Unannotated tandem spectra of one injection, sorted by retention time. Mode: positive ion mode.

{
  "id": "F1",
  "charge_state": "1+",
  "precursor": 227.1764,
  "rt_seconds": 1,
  "peak_list": [[100.1115,0.611],[209.1640,0.418],[227.1747,1.000]]
}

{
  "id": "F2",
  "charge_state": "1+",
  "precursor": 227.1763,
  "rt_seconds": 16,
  "peak_list": [[100.1116,0.673],[209.1642,0.455],[227.1747,1.000]]
}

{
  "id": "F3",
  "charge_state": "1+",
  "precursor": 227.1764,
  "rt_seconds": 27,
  "peak_list": [[100.1116,0.648],[209.1643,0.414],[227.1748,1.000]]
}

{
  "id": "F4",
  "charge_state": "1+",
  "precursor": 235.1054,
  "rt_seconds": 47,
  "peak_list": [[111.0531,0.165],[113.9636,0.023],[131.9737,0.052],[147.1174,0.021],[151.0384,0.489],[175.0759,0.026],[175.1113,0.033],[177.0912,0.021],[189.0911,0.026],[189.1272,0.028],[217.0857,0.026],[217.1205,0.039],[217.1585,0.042],[235.1064,1.000]]
}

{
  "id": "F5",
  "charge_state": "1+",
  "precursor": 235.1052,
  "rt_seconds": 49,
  "peak_list": [[111.0531,0.178],[131.9734,0.031],[151.0384,0.489],[175.0741,0.024],[175.1102,0.023],[175.1463,0.021],[189.0903,0.029],[189.1258,0.022],[189.1619,0.020],[193.1210,0.023],[217.1212,0.039],[217.1577,0.032],[227.0121,0.032],[235.1044,1.000]]
}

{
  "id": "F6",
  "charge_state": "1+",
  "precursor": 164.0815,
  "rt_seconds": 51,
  "peak_list": [[91.0536,0.008],[119.0850,0.015],[133.0835,0.013],[136.0756,0.007],[140.0617,0.020],[146.0591,0.006],[146.0955,0.008],[164.0808,1.000]]
}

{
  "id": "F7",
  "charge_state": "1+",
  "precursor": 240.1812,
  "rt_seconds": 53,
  "peak_list": [[89.0588,0.304],[108.9579,0.215],[148.0747,0.564],[166.0851,0.298],[173.0114,0.290],[178.0847,0.228],[194.1165,0.221],[195.1221,0.422],[204.0648,0.346],[222.0390,0.482],[222.0741,1.000],[222.1089,0.709],[222.1479,0.365],[235.0099,0.208]]
}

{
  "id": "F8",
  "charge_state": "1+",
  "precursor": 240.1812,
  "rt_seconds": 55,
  "peak_list": [[114.9973,0.142],[148.0753,0.221],[191.0227,0.210],[194.0807,0.284],[195.1226,0.251],[196.0034,0.149],[198.1377,0.194],[208.0602,0.152],[208.0957,0.146],[209.0348,0.291],[222.0160,0.139],[222.0748,1.000],[222.1083,0.581],[227.2075,0.160]]
}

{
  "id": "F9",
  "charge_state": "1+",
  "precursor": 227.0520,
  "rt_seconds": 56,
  "peak_list": [[100.1115,0.396],[209.1641,0.240],[227.0519,1.000]]
}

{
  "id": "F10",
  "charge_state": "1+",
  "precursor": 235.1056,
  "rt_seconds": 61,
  "peak_list": [[111.0530,0.170],[151.0384,0.461],[163.0274,0.046],[175.1110,0.021],[181.0375,0.045],[207.0532,0.294],[217.1199,0.028],[217.1575,0.034],[225.0639,0.038],[235.1059,1.000]]
}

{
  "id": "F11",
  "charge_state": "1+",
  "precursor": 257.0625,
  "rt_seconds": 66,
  "peak_list": [[58.8911,0.007],[72.0815,0.007],[76.8790,0.008],[96.8771,0.008],[117.1392,0.007],[137.8576,0.008],[153.0525,0.008],[167.0041,0.008],[213.0903,0.009],[225.0718,0.008],[229.1225,0.009],[239.0521,0.024],[239.1395,0.021],[257.0621,1.000]]
}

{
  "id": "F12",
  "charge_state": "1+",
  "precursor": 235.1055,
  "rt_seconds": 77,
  "peak_list": [[111.0531,0.140],[151.0385,0.399],[175.1112,0.027],[217.1000,0.027],[217.1226,0.020],[217.1581,0.029],[235.1065,1.000]]
}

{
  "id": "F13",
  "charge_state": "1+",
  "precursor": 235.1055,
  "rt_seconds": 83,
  "peak_list": [[111.0531,0.152],[151.0385,0.386],[179.1060,0.017],[189.0903,0.016],[189.1269,0.019],[189.1633,0.018],[217.0135,0.021],[217.0990,0.025],[217.1218,0.019],[217.1577,0.025],[235.1063,1.000]]
}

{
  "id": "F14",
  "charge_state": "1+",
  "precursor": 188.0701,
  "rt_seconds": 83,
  "peak_list": [[142.0864,0.013],[170.0806,0.282],[188.0698,1.000]]
}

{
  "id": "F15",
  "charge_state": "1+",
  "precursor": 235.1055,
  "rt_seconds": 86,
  "peak_list": [[111.0531,0.143],[151.0385,0.409],[175.1111,0.028],[175.1481,0.017],[189.0900,0.018],[217.0134,0.024],[217.1188,0.023],[217.1582,0.036],[235.1064,1.000]]
}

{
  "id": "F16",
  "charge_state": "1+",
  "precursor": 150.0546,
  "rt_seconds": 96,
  "peak_list": [[91.0537,0.191],[116.9656,0.048],[119.0851,0.272],[132.0439,1.000],[150.0544,0.538]]
}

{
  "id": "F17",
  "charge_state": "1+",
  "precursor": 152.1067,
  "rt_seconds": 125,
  "peak_list": [[124.0749,0.006],[152.1065,1.000]]
}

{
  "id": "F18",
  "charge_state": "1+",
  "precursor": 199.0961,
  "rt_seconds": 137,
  "peak_list": [[95.0487,0.058],[99.0435,0.970],[105.0328,0.083],[121.0642,0.050],[135.0799,0.265],[139.0384,0.053],[139.0748,0.266],[153.0904,0.075],[163.0748,0.537],[181.0488,0.076],[181.0854,0.465],[199.0976,1.000]]
}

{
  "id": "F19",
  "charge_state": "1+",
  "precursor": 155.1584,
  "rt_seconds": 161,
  "peak_list": [[91.0537,0.174],[92.0600,0.285],[121.0975,0.757],[155.1585,1.000]]
}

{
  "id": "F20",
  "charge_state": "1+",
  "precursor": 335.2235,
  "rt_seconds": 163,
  "peak_list": [[105.9317,0.042],[150.1271,0.352],[157.9929,0.049],[186.1333,0.063],[199.2005,0.044],[276.1158,0.044],[277.1147,0.052],[289.0707,0.067],[303.1395,1.000],[305.1589,0.082],[317.0689,0.081],[317.1151,0.128],[317.1544,0.318],[317.1864,0.058]]
}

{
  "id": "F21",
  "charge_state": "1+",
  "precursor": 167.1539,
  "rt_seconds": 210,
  "peak_list": [[166.0643,0.008],[167.0597,0.098],[167.0718,0.223],[167.0850,0.031],[167.1175,0.030],[167.1540,1.000]]
}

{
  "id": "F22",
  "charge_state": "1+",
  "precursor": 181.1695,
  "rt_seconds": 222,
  "peak_list": [[135.0800,0.009],[153.0903,0.006],[163.0748,0.008],[163.1112,0.007],[181.1692,1.000]]
}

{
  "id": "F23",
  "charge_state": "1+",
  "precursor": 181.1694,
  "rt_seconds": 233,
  "peak_list": [[180.0805,0.006],[181.0743,0.187],[181.0860,0.047],[181.1695,1.000]]
}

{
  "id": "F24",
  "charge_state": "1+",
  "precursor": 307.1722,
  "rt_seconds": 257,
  "peak_list": [[185.1360,1.000],[307.1740,0.900]]
}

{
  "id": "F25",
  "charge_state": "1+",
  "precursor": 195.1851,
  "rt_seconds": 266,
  "peak_list": [[135.0800,0.009],[149.0959,0.011],[153.0904,0.005],[177.0903,0.014],[195.1849,1.000]]
}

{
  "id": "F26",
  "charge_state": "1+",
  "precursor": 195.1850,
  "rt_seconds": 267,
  "peak_list": [[135.0800,0.007],[149.0957,0.010],[177.0904,0.010],[195.1847,1.000]]
}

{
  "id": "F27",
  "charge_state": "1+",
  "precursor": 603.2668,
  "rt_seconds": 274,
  "peak_list": [[245.0685,0.224],[263.0790,0.613],[415.1619,1.000],[433.1726,0.046]]
}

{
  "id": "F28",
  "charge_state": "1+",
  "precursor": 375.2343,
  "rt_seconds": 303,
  "peak_list": [[374.2259,0.016],[375.1975,0.127],[375.2341,1.000]]
}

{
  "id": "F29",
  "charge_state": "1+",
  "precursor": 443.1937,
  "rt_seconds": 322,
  "peak_list": [[259.0844,0.371],[277.0949,1.000],[295.1055,0.043],[300.1109,0.040],[443.1901,0.138]]
}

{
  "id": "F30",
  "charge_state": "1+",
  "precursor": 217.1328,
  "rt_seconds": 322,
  "peak_list": [[105.0331,1.000],[199.0745,0.044],[217.1349,0.627]]
}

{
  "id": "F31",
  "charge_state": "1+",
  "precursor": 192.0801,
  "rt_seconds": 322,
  "peak_list": [[160.0752,0.024],[164.0788,0.011],[164.1063,0.008],[169.0643,0.080],[192.0810,1.000]]
}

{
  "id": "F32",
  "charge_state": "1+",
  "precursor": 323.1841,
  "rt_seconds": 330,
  "peak_list": [[145.1008,0.062],[163.1112,0.204],[181.1217,0.145],[209.1167,0.042],[211.1516,0.066],[213.1632,0.112],[223.1476,0.058],[231.1736,0.042],[241.1580,0.370],[259.1684,1.000],[277.1789,0.092],[287.1632,0.109],[305.1729,0.133],[323.1802,0.755]]
}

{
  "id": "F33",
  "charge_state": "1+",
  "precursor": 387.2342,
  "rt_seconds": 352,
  "peak_list": [[387.2344,1.000]]
}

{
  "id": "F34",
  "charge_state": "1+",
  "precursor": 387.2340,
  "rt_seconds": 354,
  "peak_list": [[387.2347,1.000]]
}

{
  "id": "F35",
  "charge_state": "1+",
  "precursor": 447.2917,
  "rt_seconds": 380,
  "peak_list": [[121.0643,0.789],[401.2495,1.000]]
}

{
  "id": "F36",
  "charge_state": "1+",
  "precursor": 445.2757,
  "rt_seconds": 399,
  "peak_list": [[445.2757,1.000]]
}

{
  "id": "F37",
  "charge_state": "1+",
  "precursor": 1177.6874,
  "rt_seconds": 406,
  "peak_list": [[85.9251,0.061],[272.7244,0.067],[333.1593,0.065],[493.2595,0.068],[551.3007,0.272],[591.3298,0.186],[594.9869,0.068],[609.3441,0.352],[649.3683,0.074],[667.3813,0.108],[752.5554,0.063],[962.8226,0.066],[982.7736,0.061],[1177.6843,1.000]]
}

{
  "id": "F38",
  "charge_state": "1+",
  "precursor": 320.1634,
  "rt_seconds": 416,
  "peak_list": [[302.1759,0.007],[302.2473,0.011],[320.1631,1.000]]
}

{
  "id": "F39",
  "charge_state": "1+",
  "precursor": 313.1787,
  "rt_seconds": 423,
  "peak_list": [[145.0643,0.014],[157.1008,0.014],[159.0799,0.164],[185.0954,0.298],[197.0953,0.024],[211.1111,0.020],[267.1734,0.101],[313.1763,1.000]]
}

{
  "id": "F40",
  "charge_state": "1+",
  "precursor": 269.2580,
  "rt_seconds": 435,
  "peak_list": [[209.0961,0.005],[213.0904,0.009],[223.1121,0.005],[227.1066,0.007],[227.1423,0.006],[241.0852,0.013],[241.1208,0.009],[251.0711,0.007],[251.1066,0.014],[251.1995,0.008],[254.0939,0.005],[269.2581,1.000]]
}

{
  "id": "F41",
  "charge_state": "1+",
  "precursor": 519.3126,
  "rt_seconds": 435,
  "peak_list": [[447.2914,0.101],[519.3135,1.000]]
}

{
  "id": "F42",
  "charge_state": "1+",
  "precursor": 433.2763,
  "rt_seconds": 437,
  "peak_list": [[432.2642,0.225],[433.2752,1.000]]
}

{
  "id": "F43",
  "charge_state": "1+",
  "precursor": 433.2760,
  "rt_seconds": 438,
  "peak_list": [[432.2638,0.312],[433.2738,1.000]]
}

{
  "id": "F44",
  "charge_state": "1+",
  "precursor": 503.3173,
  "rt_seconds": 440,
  "peak_list": [[503.3178,1.000]]
}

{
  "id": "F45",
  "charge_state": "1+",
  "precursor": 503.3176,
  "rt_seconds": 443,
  "peak_list": [[503.3175,1.000]]
}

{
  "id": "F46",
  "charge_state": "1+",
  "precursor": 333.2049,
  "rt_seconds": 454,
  "peak_list": [[107.0851,0.036],[173.1319,0.181],[189.1632,0.045],[199.1476,0.023],[217.1579,0.032],[241.1938,0.060],[259.2044,0.046],[269.1897,0.060],[273.1478,0.032],[287.1996,0.257],[301.1412,0.044],[305.1160,0.026],[315.1939,0.099],[333.2028,1.000]]
}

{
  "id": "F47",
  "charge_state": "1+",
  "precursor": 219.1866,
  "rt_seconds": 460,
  "peak_list": [[219.0808,0.062],[219.1019,0.116],[219.1351,0.072],[219.1868,1.000]]
}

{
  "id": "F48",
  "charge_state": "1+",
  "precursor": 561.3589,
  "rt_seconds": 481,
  "peak_list": [[561.3594,1.000]]
}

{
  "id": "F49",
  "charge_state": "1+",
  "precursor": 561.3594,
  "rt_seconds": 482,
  "peak_list": [[561.3598,1.000]]
}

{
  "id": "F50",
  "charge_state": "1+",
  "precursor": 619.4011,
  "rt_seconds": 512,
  "peak_list": [[619.4006,1.000]]
}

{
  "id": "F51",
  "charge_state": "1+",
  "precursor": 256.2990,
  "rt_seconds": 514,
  "peak_list": [[201.0905,0.007],[240.0961,0.016],[256.2993,1.000]]
}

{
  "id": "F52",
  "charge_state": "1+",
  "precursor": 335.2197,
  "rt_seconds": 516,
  "peak_list": [[109.1005,0.009],[137.0954,0.006],[147.1163,0.009],[163.1108,0.006],[247.2034,0.009],[257.1887,0.008],[271.2050,0.020],[289.1796,0.007],[289.2153,0.023],[299.2011,0.009],[307.1328,0.008],[317.2104,0.040],[317.2465,0.006],[335.2175,1.000]]
}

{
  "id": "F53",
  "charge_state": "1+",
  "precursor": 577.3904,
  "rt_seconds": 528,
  "peak_list": [[86.0959,0.024],[218.0849,0.008],[232.1534,0.075],[233.1561,0.007],[236.0943,0.119],[237.0968,0.015],[346.1649,0.006],[431.2556,0.010],[459.2503,0.008],[467.2407,0.020],[577.3910,1.000]]
}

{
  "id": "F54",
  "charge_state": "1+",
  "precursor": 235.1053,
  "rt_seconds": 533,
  "peak_list": [[111.0533,0.234],[151.0387,0.562],[152.0420,0.029],[235.1056,1.000]]
}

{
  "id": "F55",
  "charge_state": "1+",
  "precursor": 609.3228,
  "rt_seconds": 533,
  "peak_list": [[189.1120,0.043],[195.0987,0.181],[211.0936,0.256],[227.1272,0.134],[249.1092,0.035],[399.2363,0.070],[421.2185,0.792],[422.2220,0.231],[437.2133,0.384],[438.2164,0.113],[609.3224,1.000]]
}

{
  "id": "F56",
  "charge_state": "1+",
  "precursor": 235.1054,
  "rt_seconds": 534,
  "peak_list": [[111.0532,0.174],[151.0386,0.457],[235.1055,1.000]]
}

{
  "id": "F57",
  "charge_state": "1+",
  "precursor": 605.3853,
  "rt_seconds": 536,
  "peak_list": [[605.3853,1.000]]
}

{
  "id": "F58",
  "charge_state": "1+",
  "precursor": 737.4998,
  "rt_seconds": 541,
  "peak_list": [[737.4990,1.000]]
}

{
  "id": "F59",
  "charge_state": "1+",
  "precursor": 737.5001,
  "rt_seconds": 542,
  "peak_list": [[737.4996,1.000]]
}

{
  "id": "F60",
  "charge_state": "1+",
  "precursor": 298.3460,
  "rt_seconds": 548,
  "peak_list": [[297.0645,0.006],[298.0771,0.247],[298.3459,1.000]]
}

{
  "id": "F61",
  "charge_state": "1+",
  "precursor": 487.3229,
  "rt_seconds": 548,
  "peak_list": [[487.3226,1.000]]
}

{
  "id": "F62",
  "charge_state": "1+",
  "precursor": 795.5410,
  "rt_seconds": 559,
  "peak_list": [[795.5400,1.000]]
}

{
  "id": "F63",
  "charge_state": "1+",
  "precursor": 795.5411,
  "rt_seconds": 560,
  "peak_list": [[795.5410,1.000]]
}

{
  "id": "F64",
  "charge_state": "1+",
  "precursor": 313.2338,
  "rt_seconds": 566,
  "peak_list": [[312.3613,0.111],[313.0025,0.019],[313.1011,0.136],[313.2335,1.000],[313.3633,0.044]]
}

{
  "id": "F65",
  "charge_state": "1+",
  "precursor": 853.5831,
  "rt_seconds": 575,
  "peak_list": [[853.5826,1.000]]
}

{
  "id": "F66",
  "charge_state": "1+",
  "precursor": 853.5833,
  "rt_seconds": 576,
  "peak_list": [[184.0700,0.005],[853.5821,1.000]]
}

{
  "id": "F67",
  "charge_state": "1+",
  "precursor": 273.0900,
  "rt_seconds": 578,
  "peak_list": [[243.0799,0.034],[255.1736,0.675],[273.0903,1.000]]
}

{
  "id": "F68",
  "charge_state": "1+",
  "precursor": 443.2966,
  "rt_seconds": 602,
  "peak_list": [[95.0846,0.007],[109.1002,0.007],[183.0989,0.009],[189.0146,0.005],[301.1386,0.008],[331.1133,0.018],[367.2801,0.005],[385.2902,0.025],[386.2932,0.007],[443.2925,1.000]]
}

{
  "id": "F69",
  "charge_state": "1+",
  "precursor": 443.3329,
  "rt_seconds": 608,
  "peak_list": [[142.9382,0.009],[443.3330,1.000]]
}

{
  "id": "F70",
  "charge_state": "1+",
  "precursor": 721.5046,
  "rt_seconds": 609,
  "peak_list": [[137.1095,0.006],[347.9535,0.006],[371.1611,0.117],[372.1642,0.092],[373.1617,0.037],[373.2027,0.008],[374.1625,0.006],[374.2037,0.008],[385.2756,0.006],[390.1745,0.013],[408.8776,0.006],[463.8529,0.006],[594.3608,0.006],[721.5054,1.000]]
}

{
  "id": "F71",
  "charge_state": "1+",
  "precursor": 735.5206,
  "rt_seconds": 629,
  "peak_list": [[735.5205,1.000]]
}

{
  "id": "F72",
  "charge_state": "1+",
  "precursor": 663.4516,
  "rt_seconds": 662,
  "peak_list": [[149.9340,0.065],[186.1215,0.053],[346.2898,0.068],[543.3762,0.091],[663.4608,1.000]]
}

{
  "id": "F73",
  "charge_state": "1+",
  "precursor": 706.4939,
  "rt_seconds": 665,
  "peak_list": [[439.2022,0.093],[495.2642,0.956],[551.3269,1.000],[607.3901,0.296],[663.4503,0.041]]
}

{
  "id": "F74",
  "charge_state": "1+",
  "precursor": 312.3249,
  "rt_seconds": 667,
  "peak_list": [[256.2628,0.037],[312.3251,1.000]]
}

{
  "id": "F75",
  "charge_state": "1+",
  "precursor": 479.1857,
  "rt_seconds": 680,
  "peak_list": [[191.0360,0.184],[246.0908,0.241],[247.0988,0.109],[260.1064,0.542],[261.1141,0.273],[274.1220,0.500],[275.1298,0.187],[288.1372,0.128],[316.1689,0.214],[395.1180,0.114],[451.1649,0.474],[456.1701,0.268],[474.1808,1.000],[479.1881,0.134]]
}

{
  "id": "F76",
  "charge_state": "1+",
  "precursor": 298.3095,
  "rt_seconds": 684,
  "peak_list": [[298.0776,0.422],[298.1205,0.022],[298.1577,0.054],[298.2184,0.038],[298.2499,0.032],[298.2749,0.100],[298.3093,1.000],[298.3448,0.248]]
}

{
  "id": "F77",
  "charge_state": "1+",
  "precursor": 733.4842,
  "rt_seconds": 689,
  "peak_list": [[89.0587,0.073],[126.9158,0.046],[323.1792,0.141],[332.7753,0.065],[354.1295,0.048],[371.1611,0.289],[381.2591,0.043],[385.1763,0.318],[395.3669,0.045],[433.2873,0.085],[582.3116,0.048],[605.3651,0.393],[623.4221,0.053],[733.4818,1.000]]
}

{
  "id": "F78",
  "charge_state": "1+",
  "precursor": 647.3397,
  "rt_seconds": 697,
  "peak_list": [[74.9775,0.012],[88.8708,0.011],[103.0833,0.018],[205.1007,0.012],[321.2392,0.033],[335.2181,0.014],[349.2347,0.018],[387.9781,0.012],[392.2356,0.011],[441.0013,0.012],[475.3333,0.019],[527.3865,0.030],[622.9398,0.014],[647.3375,1.000]]
}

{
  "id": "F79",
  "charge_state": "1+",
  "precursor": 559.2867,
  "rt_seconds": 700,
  "peak_list": [[142.9382,0.006],[439.3369,0.024],[479.3295,0.007],[559.2863,1.000]]
}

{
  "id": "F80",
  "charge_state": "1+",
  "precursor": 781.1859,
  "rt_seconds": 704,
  "peak_list": [[61.8855,0.040],[64.9636,0.050],[95.0548,0.049],[175.8452,0.044],[189.0480,0.046],[236.8024,0.049],[307.8241,0.046],[341.7247,0.053],[502.1762,0.045],[532.8059,0.071],[614.4743,0.043],[694.2218,0.048],[697.5253,0.049],[781.1852,1.000]]
}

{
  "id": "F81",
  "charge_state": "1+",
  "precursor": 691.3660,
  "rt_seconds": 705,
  "peak_list": [[211.0933,0.055],[227.1271,0.015],[249.1095,0.008],[435.2333,0.045],[436.2387,0.011],[481.3862,0.024],[482.3911,0.008],[503.3687,0.037],[504.3696,0.010],[505.3480,0.034],[506.3554,0.013],[571.4147,0.032],[572.4136,0.013],[691.3657,1.000]]
}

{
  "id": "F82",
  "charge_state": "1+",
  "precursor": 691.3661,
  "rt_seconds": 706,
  "peak_list": [[109.1003,0.009],[209.1126,0.009],[210.1160,0.007],[211.0935,0.063],[227.1260,0.020],[311.2491,0.009],[323.1829,0.011],[435.2324,0.057],[481.3887,0.030],[503.3676,0.034],[505.3477,0.053],[571.4163,0.031],[572.4079,0.011],[691.3661,1.000]]
}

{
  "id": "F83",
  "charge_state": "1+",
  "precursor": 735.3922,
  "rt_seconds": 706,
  "peak_list": [[74.0419,0.013],[113.0599,0.009],[117.0517,0.010],[229.8959,0.010],[283.2629,0.026],[323.1823,0.010],[371.1634,0.015],[385.1788,0.015],[386.1804,0.009],[494.0872,0.010],[541.7268,0.010],[615.4377,0.027],[714.6465,0.014],[735.3901,1.000]]
}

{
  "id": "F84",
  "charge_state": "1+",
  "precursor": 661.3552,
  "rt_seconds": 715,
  "peak_list": [[87.8781,0.011],[109.1010,0.011],[169.8910,0.011],[195.0984,0.019],[295.2217,0.011],[316.7661,0.011],[321.2401,0.020],[365.8692,0.010],[377.1924,0.021],[405.2230,0.046],[461.3209,0.010],[489.3491,0.057],[541.4039,0.045],[661.3553,1.000]]
}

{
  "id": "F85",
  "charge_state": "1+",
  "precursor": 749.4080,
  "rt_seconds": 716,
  "peak_list": [[108.0577,0.020],[139.9750,0.018],[170.9755,0.016],[331.0204,0.018],[338.6535,0.019],[385.1764,0.135],[386.1792,0.121],[387.1759,0.130],[414.7020,0.022],[471.8440,0.019],[569.2137,0.019],[581.1831,0.018],[665.1181,0.019],[749.4054,1.000]]
}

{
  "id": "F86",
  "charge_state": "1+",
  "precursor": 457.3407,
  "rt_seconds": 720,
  "peak_list": [[120.9657,0.733],[233.0907,1.000],[251.1010,0.126],[345.2154,0.630],[363.2259,0.065]]
}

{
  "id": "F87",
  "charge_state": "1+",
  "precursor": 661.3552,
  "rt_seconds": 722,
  "peak_list": [[131.0385,0.010],[195.0983,0.020],[251.1236,0.011],[280.3212,0.010],[303.8358,0.010],[321.2367,0.019],[405.2228,0.049],[471.7113,0.010],[489.3504,0.031],[497.4613,0.011],[519.1496,0.011],[541.4007,0.021],[650.3425,0.010],[661.3549,1.000]]
}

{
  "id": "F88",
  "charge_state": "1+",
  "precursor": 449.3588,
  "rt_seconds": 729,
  "peak_list": [[123.1161,0.057],[147.9034,0.051],[166.9331,0.059],[172.9149,0.051],[204.1378,0.048],[220.0605,0.053],[241.3020,0.059],[351.2633,0.055],[369.2935,0.183],[381.2018,0.051],[399.4706,0.049],[419.9366,0.054],[431.3778,0.059],[449.3537,1.000]]
}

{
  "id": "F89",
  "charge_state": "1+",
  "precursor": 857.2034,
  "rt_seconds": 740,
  "peak_list": [[76.0826,0.021],[88.0951,0.024],[111.0397,0.023],[117.8598,0.025],[125.8775,0.022],[190.9075,0.024],[356.9962,0.023],[437.2481,0.024],[593.0023,0.026],[605.9014,0.025],[610.2670,0.025],[825.4147,0.024],[857.2009,1.000]]
}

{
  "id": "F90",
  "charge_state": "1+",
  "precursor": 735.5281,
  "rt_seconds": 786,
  "peak_list": [[109.1010,0.070],[134.8997,0.066],[164.9205,0.098],[169.9692,0.060],[195.0985,0.169],[241.1404,0.222],[277.7956,0.066],[397.2601,0.064],[451.2651,0.664],[495.3983,0.062],[509.4164,0.172],[517.3847,0.452],[563.4246,0.558],[735.5330,1.000]]
}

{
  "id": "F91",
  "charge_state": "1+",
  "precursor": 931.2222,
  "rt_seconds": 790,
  "peak_list": [[66.0105,0.034],[83.9860,0.029],[99.9395,0.030],[107.0182,0.034],[134.9111,0.031],[156.0519,0.031],[197.8325,0.031],[204.7942,0.031],[226.9094,0.036],[423.9543,0.030],[613.6025,0.037],[651.3664,0.030],[733.7607,0.032],[931.2209,1.000]]
}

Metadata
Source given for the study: environmental samples
Instrument: LTQ Orbitrap Elite
Study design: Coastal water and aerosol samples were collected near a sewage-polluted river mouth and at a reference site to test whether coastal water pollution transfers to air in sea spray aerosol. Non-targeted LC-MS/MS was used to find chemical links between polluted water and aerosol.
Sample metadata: material: sea spray aerosol on filter
Dataset: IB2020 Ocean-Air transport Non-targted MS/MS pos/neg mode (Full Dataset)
